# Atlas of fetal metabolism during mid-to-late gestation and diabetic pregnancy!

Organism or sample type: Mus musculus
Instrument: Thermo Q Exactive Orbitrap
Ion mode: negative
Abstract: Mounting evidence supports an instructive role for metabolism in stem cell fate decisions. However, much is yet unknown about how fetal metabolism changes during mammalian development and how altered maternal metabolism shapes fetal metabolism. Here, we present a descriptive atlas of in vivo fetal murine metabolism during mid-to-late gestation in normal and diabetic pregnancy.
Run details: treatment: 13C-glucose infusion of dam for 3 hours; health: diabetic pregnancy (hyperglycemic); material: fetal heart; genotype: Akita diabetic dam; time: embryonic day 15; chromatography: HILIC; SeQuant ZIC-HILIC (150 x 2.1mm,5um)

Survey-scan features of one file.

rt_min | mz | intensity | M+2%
15.40 | 260.8792 | 1.5e4 | -
15.40 | 86.0418 | 1.5e4 | -
15.40 | 432.8144 | 1.4e4 | -
15.40 | 118.9563 | 1.2e4 | -
15.46 | 262.9072 | 1.0e5 | -
15.46 | 246.9292 | 9.3e4 | 16
15.46 | 306.8966 | 6.9e4 | -
15.46 | 146.9646 | 2.8e4 | -
15.46 | 426.8537 | 2.6e4 | -
15.46 | 271.9074 | 2.3e4 | -
15.46 | 382.8637 | 2.2e4 | -
15.46 | 308.8814 | 2.2e4 | -
15.46 | 255.9001 | 2.2e4 | -
15.46 | 247.9111 | 2.0e4 | -
15.46 | 366.8431 | 1.9e4 | -
15.46 | 227.9151 | 1.7e4 | -
15.46 | 343.8696 | 1.6e4 | -
15.46 | 393.9556 | 1.6e4 | -
15.46 | 386.8459 | 1.4e4 | -
15.46 | 337.8789 | 1.4e4 | -
15.46 | 253.0798 | 1.4e4 | -
15.46 | 346.8533 | 1.3e4 | -
15.52 | 328.8783 | 1.5e5 | -
15.52 | 200.9562 | 1.4e5 | -
15.52 | 264.9078 | 8.0e4 | -
15.52 | 377.9819 | 7.0e4 | -
15.52 | 288.8860 | 6.4e4 | -
15.52 | 330.8796 | 4.5e4 | -
15.52 | 300.9158 | 4.2e4 | -
15.52 | 312.9014 | 4.2e4 | -
15.52 | 417.9745 | 3.9e4 | -
15.52 | 292.9082 | 3.8e4 | -
15.52 | 448.8359 | 3.2e4 | -
15.52 | 182.9974 | 3.0e4 | -
15.52 | 368.8680 | 2.6e4 | -
15.52 | 335.8817 | 1.7e4 | -
15.52 | 356.0001 | 1.6e4 | -
15.52 | 246.9033 | 1.4e4 | -
15.52 | 300.8933 | 1.4e4 | -
15.52 | 244.9464 | 1.1e4 | -
15.52 | 145.9694 | 1.0e4 | -
15.58 | 394.8494 | 1.2e5 | -
15.58 | 266.9286 | 1.1e5 | -
15.58 | 332.9002 | 8.7e4 | -
15.58 | 370.8717 | 8.1e4 | -
15.58 | 434.8418 | 7.7e4 | -
15.58 | 250.9198 | 4.8e4 | -
15.58 | 306.9209 | 3.7e4 | -
15.58 | 352.8934 | 3.6e4 | -
15.58 | 238.9124 | 3.6e4 | -
15.58 | 421.8489 | 3.3e4 | -
15.58 | 338.8837 | 3.0e4 | -
15.58 | 418.8655 | 2.9e4 | -
15.58 | 388.8645 | 2.8e4 | -
15.58 | 483.9459 | 2.6e4 | -
15.58 | 405.8452 | 2.5e4 | -
15.58 | 371.8690 | 2.4e4 | -
15.58 | 378.8722 | 2.3e4 | -
15.58 | 239.9287 | 2.3e4 | -
15.58 | 283.9057 | 2.0e4 | -
15.58 | 341.8677 | 2.0e4 | -
15.58 | 611.9544 | 1.8e4 | -
15.58 | 318.8874 | 1.7e4 | -
15.58 | 454.8388 | 1.5e4 | -
15.63 | 291.8946 | 1.8e5 | -
15.63 | 344.8760 | 1.6e5 | -
15.63 | 397.8582 | 1.3e5 | -
15.63 | 364.8723 | 1.3e5 | -
15.63 | 372.8923 | 1.0e5 | -
15.63 | 311.8905 | 9.8e4 | -
15.63 | 182.9372 | 8.1e4 | -
15.63 | 438.8638 | 7.3e4 | -
15.63 | 303.9014 | 6.9e4 | -
15.63 | 336.8878 | 6.5e4 | -
15.63 | 500.8121 | 6.1e4 | -
15.63 | 356.8840 | 5.8e4 | -
15.63 | 409.8660 | 5.8e4 | -
15.63 | 436.8436 | 5.2e4 | -
15.63 | 258.9088 | 5.1e4 | -
15.63 | 384.8750 | 5.0e4 | -
15.63 | 478.8563 | 4.7e4 | -
15.63 | 458.8270 | 3.9e4 | -
15.63 | 389.8690 | 3.8e4 | -
15.63 | 320.9020 | 3.5e4 | -
15.63 | 101.9794 | 3.4e4 | -
15.63 | 606.7777 | 3.1e4 | -
15.63 | 372.8591 | 2.8e4 | -
15.63 | 304.9003 | 2.5e4 | -
15.63 | 425.8419 | 2.3e4 | -
15.63 | 589.9096 | 2.3e4 | -
15.63 | 629.9023 | 1.8e4 | -
15.63 | 221.1813 | 1.6e4 | -
15.69 | 417.8540 | 1.2e5 | -
15.69 | 450.8405 | 1.1e5 | -
15.69 | 503.8223 | 9.2e4 | -
15.69 | 523.8184 | 8.5e4 | -
15.69 | 556.8044 | 8.4e4 | -
15.69 | 373.8842 | 7.0e4 | -
15.69 | 419.8654 | 5.8e4 | -
15.69 | 366.8850 | 5.6e4 | -
